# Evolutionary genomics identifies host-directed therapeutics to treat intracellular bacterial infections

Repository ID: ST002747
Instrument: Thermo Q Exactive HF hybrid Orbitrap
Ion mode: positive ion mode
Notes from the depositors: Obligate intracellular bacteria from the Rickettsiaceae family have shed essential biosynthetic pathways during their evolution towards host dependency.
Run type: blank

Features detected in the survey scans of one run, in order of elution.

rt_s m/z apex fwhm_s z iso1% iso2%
764 429.3187 1.3e5 4 - - -
764 564.3586 1.2e5 4 - - -
764 402.3571 1.1e5 3 - - -
764 393.2095 1.1e5 4 - - -
764 312.3623 1.1e5 2 - - -
764 457.3507 1.1e5 6 - - -
764 554.4624 1.1e5 21 - - -
764 447.3462 1.1e5 10 - - -
764 393.2975 1.1e5 3 - - -
764 369.8876 1.0e5 2 - - -
764 426.3061 1.0e5 3 - - -
764 305.9120 1.0e5 2 - - -
764 399.3081 1.0e5 3 - - -
764 367.2689 1.0e5 3 - - -
764 386.8775 9.9e4 2 - - -
764 412.2902 9.8e4 2 - - -
764 365.1568 9.8e4 2 - - -
764 372.2019 9.8e4 1 - - -
764 516.2086 9.8e4 3 - - -
764 410.3476 9.6e4 4 - - -
764 252.1569 9.5e4 2 - - -
764 469.3291 9.4e4 3 - - -
764 550.6284 9.3e4 12 - - -
764 266.1727 9.2e4 3 - - -
764 706.0683 8.9e4 2 - - -
764 284.3310 8.7e4 3 - - -
764 788.4782 7.7e4 3 - - -
764 832.5048 7.2e4 2 - - -
764 428.1985 7.1e4 2 - - -
764 375.2131 6.6e4 3 - - -
764 652.4114 6.5e4 3 - - -
764 379.9164 3.4e5 3 - - -
764 259.1515 3.3e5 3 - - -
764 515.8916 3.2e5 2 - - -
764 315.1775 3.1e5 2 - - -
764 359.2039 2.8e5 3 - - -
764 583.8790 2.4e5 1 - - -
764 301.1619 1.9e5 2 - - -
764 413.1570 1.7e5 19 - - -
764 369.1313 1.7e5 3 - - -
764 651.8667 1.7e5 1 - - -
764 329.1931 1.7e5 2 - - -
764 375.2353 1.6e5 2 - - -
764 463.8779 1.6e5 1 - - -
764 437.8751 1.6e5 2 - - -
764 295.2112 1.5e5 3 - - -
764 352.8973 1.4e5 2 - - -
764 258.1312 1.4e5 2 - - -
764 242.9253 1.4e5 2 - - -
764 373.1834 1.3e5 6 - - -
764 505.8630 1.3e5 2 - - -
764 429.2401 1.3e5 2 - - -
764 608.3852 1.2e5 5 - - -
764 294.9388 1.2e5 4 - - -
764 301.7876 1.2e5 3 - - -
764 299.1827 1.1e5 2 - - -
764 259.9153 1.0e5 3 - - -
764 701.4076 1.0e5 2 - - -
764 289.1621 1.0e5 2 - - -
764 271.1517 9.2e4 2 - - -
764 359.2403 8.4e4 3 - - -
764 573.8503 8.3e4 2 - - -
764 457.1833 8.3e4 8 - - -
764 244.1290 8.1e4 2 - - -
764 277.1046 7.7e4 2 - - -
764 442.3369 6.9e4 8 - - -
764 414.1827 6.7e4 3 - - -
764 345.1309 6.5e4 3 - - -
765 309.1308 4.1e5 6 1 15 -
765 498.9011 3.9e5 2 - - -
765 566.8886 2.7e5 2 - - -
765 446.8874 1.7e5 2 - - -
765 420.8849 1.7e5 2 - - -
765 488.8723 1.5e5 2 - - -
765 312.1933 1.3e5 3 - - -
765 514.8751 1.3e5 2 - - -
765 378.8999 1.1e5 2 - - -
765 556.8598 1.1e5 2 - - -
765 258.0975 4.2e5 11 - - -
765 299.3168 3.4e5 2 - - -
765 488.9558 2.8e5 2 - - -
765 344.3383 1.9e5 2 - - -
765 536.8784 1.4e5 2 - - -
765 259.2856 1.3e5 2 - - -
765 258.1155 1.3e5 4 - - -
765 384.3696 1.2e5 2 - - -
765 270.1461 8.7e4 4 - - -
765 624.9306 8.7e4 2 - - -
765 505.9465 7.9e4 2 - - -
765 313.2960 7.1e4 2 - - -
766 231.2545 2.6e5 2 - - -
766 264.9283 2.3e5 2 - - -
766 420.9682 2.1e5 2 - - -
766 556.9435 1.7e5 2 - - -
766 400.9031 1.6e5 2 - - -
766 468.8908 1.5e5 2 - - -
766 284.9932 1.5e5 2 - - -
766 332.9156 1.5e5 1 - - -
766 259.2492 1.4e5 2 - - -
766 261.2648 9.6e4 2 - - -
766 297.3012 9.4e4 2 - - -
766 372.1841 9.4e4 5 - - -
766 328.1757 8.9e4 2 - - -
766 285.3013 8.3e4 2 - - -
766 300.8953 1.3e5 3 - - -
766 436.8705 1.0e5 3 - - -
766 232.9079 1.0e5 4 - - -
767 368.8826 1.1e5 4 - - -
767 608.8770 8.6e4 1 - - -
767 340.9316 7.3e4 5 - - -
767 376.2330 7.1e4 4 - - -
767 504.8589 6.7e4 2 - - -
767 241.1047 9.4e4 6 - - -
767 424.8968 9.0e4 6 - - -
767 408.9189 7.3e4 5 - - -
768 272.9444 1.1e5 5 - - -
769 304.8945 1.0e5 7 - - -
772 258.1312 7.1e4 8 - - -
772 441.2977 1.2e5 9 - - -
772 331.2090 1.7e5 8 - - -
772 295.2114 1.3e5 10 - - -
773 425.2873 2.4e5 10 - - -
773 368.4250 2.2e5 10 - - -
773 309.2270 2.8e5 10 1 15 -
773 226.1802 1.0e5 11 1 14 -
773 420.3321 2.7e5 11 1 25 -
773 358.2007 1.3e5 10 - - -
773 384.2956 1.3e5 9 - - -
773 359.2042 7.0e4 10 - - -
774 354.2486 1.0e5 9 - - -
774 317.1933 8.9e4 8 - - -
774 368.2639 1.4e5 10 - - -
775 326.2535 6.6e4 11 - - -
781 255.9442 2.1e5 22 - - -
781 323.9316 1.7e5 22 - - -
782 418.8800 1.1e5 32 - - -
782 300.9155 6.5e4 15 - - -
782 340.9218 7.9e4 19 - - -
783 282.9049 1.7e5 24 - - -
783 296.9708 1.3e5 17 - - -
784 350.8925 2.1e5 28 - - -
784 273.9547 8.5e4 13 - - -
785 339.0686 7.8e4 38 - - -
